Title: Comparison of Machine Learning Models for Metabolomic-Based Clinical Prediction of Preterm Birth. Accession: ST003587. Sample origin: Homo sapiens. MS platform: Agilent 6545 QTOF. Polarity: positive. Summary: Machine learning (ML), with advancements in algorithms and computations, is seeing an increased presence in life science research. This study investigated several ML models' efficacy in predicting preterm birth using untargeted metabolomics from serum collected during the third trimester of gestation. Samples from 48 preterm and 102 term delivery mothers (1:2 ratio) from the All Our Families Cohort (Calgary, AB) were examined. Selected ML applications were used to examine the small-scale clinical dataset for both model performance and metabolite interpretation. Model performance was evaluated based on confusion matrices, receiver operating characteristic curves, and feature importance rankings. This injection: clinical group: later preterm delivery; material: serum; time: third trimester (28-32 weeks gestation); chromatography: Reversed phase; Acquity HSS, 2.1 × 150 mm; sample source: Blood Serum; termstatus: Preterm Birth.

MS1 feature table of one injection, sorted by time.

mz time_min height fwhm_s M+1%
475.226 8.92 1.1e3 3 -
140.068 8.92 9.6e2 6 -
501.177 8.92 5.0e2 3 -
247.167 8.93 1.5e3 6 21
285.106 8.93 1.0e3 2 -
297.110 8.93 7.4e2 3 -
238.111 8.93 6.0e2 3 -
483.255 8.93 4.6e2 3 -
411.202 8.93 1.6e3 3 26
215.095 8.93 8.9e2 4 -
276.195 8.93 8.6e2 3 -
323.146 8.93 7.5e2 5 -
90.976 8.93 6.9e2 3 -
203.102 8.93 6.4e2 3 -
602.445 8.93 6.4e2 11 -
361.196 8.93 6.2e2 2 -
297.166 8.93 5.5e2 5 -
248.071 8.93 5.0e2 4 -
226.951 8.94 9.7e2 2 -
569.328 8.94 8.9e2 3 -
243.090 8.94 5.9e2 4 -
426.254 8.94 4.6e2 4 -
271.086 8.94 2.4e3 4 13
353.193 8.94 2.0e3 5 -
447.195 8.94 1.3e3 2 -
285.145 8.94 8.3e2 4 -
281.208 8.94 8.1e2 4 -
608.404 8.94 7.2e2 10 -
333.166 8.94 5.5e2 3 -
380.255 8.94 5.3e2 8 -
293.172 8.94 4.8e2 5 -
420.258 8.95 1.5e3 3 29
497.271 8.96 3.1e3 4 24
465.245 8.96 1.9e3 4 21
241.177 8.96 1.9e3 4 -
278.208 8.96 1.3e3 6 -
331.149 8.96 6.0e2 4 -
403.237 8.96 4.5e2 3 -
623.341 8.96 6.5e2 3 -
645.322 8.96 6.3e2 4 -
191.179 8.97 4.4e2 4 -
354.198 8.97 5.1e2 6 -
395.230 8.98 8.8e2 3 -
209.190 8.98 8.7e2 4 -
520.321 8.98 7.4e2 14 -
281.138 8.98 4.4e2 3 -
119.086 8.99 1.2e3 4 -
261.145 8.99 4.8e2 5 -
234.148 8.99 3.3e3 3 -
851.396 8.99 3.0e3 2 40
188.143 8.99 6.5e2 4 -
494.252 9.00 1.1e3 4 33
514.315 9.00 8.2e2 4 -
227.083 9.00 6.4e2 4 -
515.317 9.00 4.5e2 6 -
564.378 9.01 8.9e2 10 -
490.289 9.01 1.8e3 5 32
558.419 9.01 7.2e2 10 -
285.204 9.01 4.8e2 3 -
323.157 9.01 4.4e2 4 -
295.189 9.02 1.9e3 4 -
253.631 9.02 1.4e3 5 30
498.308 9.02 1.0e3 12 51
187.586 9.02 1.0e3 4 -
186.185 9.03 5.7e2 5 -
310.234 9.03 5.3e2 3 -
255.193 9.03 5.2e2 4 -
297.239 9.04 5.3e2 4 -
476.294 9.04 1.4e3 13 -
239.162 9.05 5.6e2 4 -
176.143 9.05 2.0e3 5 -
224.143 9.06 7.1e2 4 -
495.829 9.06 5.7e2 10 -
476.796 9.07 6.1e2 12 -
121.088 9.07 7.6e2 5 -
473.817 9.07 6.2e2 12 57
122.096 9.08 8.8e2 9 -
619.401 9.08 6.8e2 8 -
279.193 9.08 5.7e2 12 -
238.170 9.09 7.4e2 6 -
547.344 9.10 7.3e2 7 -
514.393 9.10 7.0e2 11 -
405.224 9.10 4.9e2 4 -
190.159 9.10 2.8e3 6 16
251.163 9.10 6.5e2 4 -
275.161 9.10 4.9e2 10 -
353.193 9.11 1.5e3 4 -
454.282 9.12 1.8e3 11 -
274.180 9.12 5.1e2 4 -
198.601 9.13 6.6e2 3 -
276.195 9.13 2.4e3 3 20
454.783 9.13 9.3e2 9 -
323.147 9.13 4.5e2 7 -
337.234 9.14 1.6e3 9 -
307.223 9.14 7.6e2 9 -
494.322 9.15 7.5e2 5 -
293.208 9.15 5.8e2 4 -
429.791 9.15 1.0e3 7 -
335.218 9.15 6.0e2 10 -
451.803 9.16 7.8e2 13 53
